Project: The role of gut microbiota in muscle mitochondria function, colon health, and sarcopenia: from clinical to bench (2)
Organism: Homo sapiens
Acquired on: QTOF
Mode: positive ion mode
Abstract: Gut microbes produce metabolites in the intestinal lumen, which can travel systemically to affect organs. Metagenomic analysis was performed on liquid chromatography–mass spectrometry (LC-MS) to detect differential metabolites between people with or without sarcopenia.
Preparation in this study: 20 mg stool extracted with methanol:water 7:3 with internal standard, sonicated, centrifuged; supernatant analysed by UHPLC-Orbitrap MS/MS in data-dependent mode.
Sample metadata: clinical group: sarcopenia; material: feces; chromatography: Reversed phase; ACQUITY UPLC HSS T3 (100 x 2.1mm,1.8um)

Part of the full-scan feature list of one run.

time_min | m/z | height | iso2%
2.26 | 141.091 | 4.1e2 | -
2.26 | 501.156 | 4.1e2 | -
2.26 | 98.060 | 3.2e2 | -
2.26 | 142.954 | 3.0e2 | -
2.26 | 282.120 | 1.2e3 | -
2.26 | 288.123 | 8.4e2 | -
2.26 | 197.080 | 5.3e2 | -
2.26 | 289.127 | 3.6e2 | -
2.26 | 190.049 | 3.4e2 | -
2.27 | 263.142 | 8.6e2 | -
2.27 | 311.110 | 8.4e2 | -
2.27 | 127.956 | 2.5e2 | -
2.28 | 209.126 | 1.1e3 | -
2.28 | 336.191 | 8.9e2 | -
2.28 | 145.133 | 7.5e2 | -
2.28 | 453.180 | 3.6e2 | -
2.29 | 230.174 | 7.1e2 | -
2.29 | 272.232 | 3.6e2 | -
2.30 | 290.123 | 5.2e2 | -
2.30 | 270.153 | 4.7e2 | -
2.30 | 182.081 | 4.6e2 | -
2.30 | 362.154 | 3.5e2 | -
2.30 | 332.181 | 2.8e2 | -
2.31 | 253.127 | 9.5e2 | -
2.31 | 313.212 | 7.5e2 | -
2.31 | 371.217 | 6.9e2 | -
2.31 | 103.054 | 6.1e2 | -
2.31 | 192.067 | 5.9e2 | -
2.31 | 269.111 | 5.9e2 | -
2.31 | 224.128 | 4.5e2 | -
2.31 | 79.055 | 9.3e2 | -
2.31 | 247.165 | 5.2e2 | -
2.31 | 318.203 | 4.2e2 | -
2.31 | 216.102 | 3.7e2 | -
2.31 | 86.061 | 3.4e2 | -
2.31 | 241.107 | 2.6e2 | -
2.32 | 77.039 | 9.4e2 | -
2.32 | 274.201 | 9.2e2 | -
2.32 | 306.118 | 5.8e2 | -
2.32 | 318.165 | 5.6e2 | -
2.33 | 203.139 | 5.1e2 | -
2.33 | 225.076 | 4.2e2 | -
2.33 | 311.072 | 4.2e2 | -
2.33 | 385.110 | 3.7e2 | -
2.34 | 345.118 | 1.2e3 | -
2.34 | 266.124 | 1.1e3 | -
2.34 | 250.143 | 7.0e2 | -
2.34 | 255.133 | 6.0e2 | -
2.34 | 368.142 | 4.6e2 | -
2.34 | 314.091 | 3.6e2 | -
2.34 | 455.213 | 3.5e2 | -
2.34 | 303.134 | 2.9e2 | -
2.34 | 171.981 | 2.9e2 | -
2.35 | 137.060 | 6.0e2 | -
2.35 | 346.161 | 5.4e2 | -
2.35 | 163.117 | 4.6e2 | -
2.35 | 151.091 | 4.2e2 | -
2.35 | 232.109 | 3.7e2 | -
2.35 | 458.133 | 3.0e2 | -
2.36 | 209.123 | 8.1e2 | -
2.36 | 218.139 | 8.0e2 | -
2.36 | 277.117 | 7.7e2 | -
2.36 | 150.084 | 7.6e2 | -
2.36 | 295.165 | 7.4e2 | -
2.36 | 166.051 | 6.2e2 | -
2.36 | 312.155 | 5.9e2 | -
2.36 | 245.159 | 5.2e2 | -
2.36 | 295.128 | 1.3e3 | -
2.36 | 287.196 | 6.4e2 | -
2.36 | 164.122 | 4.8e2 | -
2.36 | 376.173 | 2.7e2 | -
2.37 | 130.065 | 1.1e3 | -
2.37 | 118.066 | 1.0e3 | -
2.37 | 227.080 | 7.3e2 | -
2.37 | 143.073 | 4.2e2 | -
2.38 | 144.081 | 1.2e3 | -
2.38 | 132.081 | 1.0e3 | -
2.38 | 256.175 | 8.2e2 | -
2.38 | 303.065 | 7.1e2 | -
2.38 | 170.061 | 3.9e2 | -
2.38 | 455.115 | 2.9e2 | -
2.39 | 332.181 | 7.2e2 | -
2.39 | 286.107 | 6.3e2 | -
2.39 | 158.084 | 3.6e2 | -
2.39 | 133.086 | 3.3e2 | -
2.40 | 253.153 | 1.0e3 | -
2.40 | 221.090 | 1.0e3 | -
2.40 | 310.129 | 9.1e2 | -
2.40 | 218.082 | 5.0e2 | -
2.40 | 187.108 | 3.4e2 | -
2.40 | 331.950 | 3.2e2 | -
2.40 | 118.086 | 3.1e2 | -
2.41 | 185.012 | 9.5e2 | -
2.41 | 56.966 | 3.9e2 | -
2.41 | 284.149 | 3.4e2 | -
2.41 | 222.087 | 9.4e2 | -
2.41 | 344.145 | 4.5e2 | -
2.41 | 407.151 | 3.7e2 | -
2.41 | 401.238 | 3.7e2 | -
2.41 | 226.118 | 3.6e2 | -
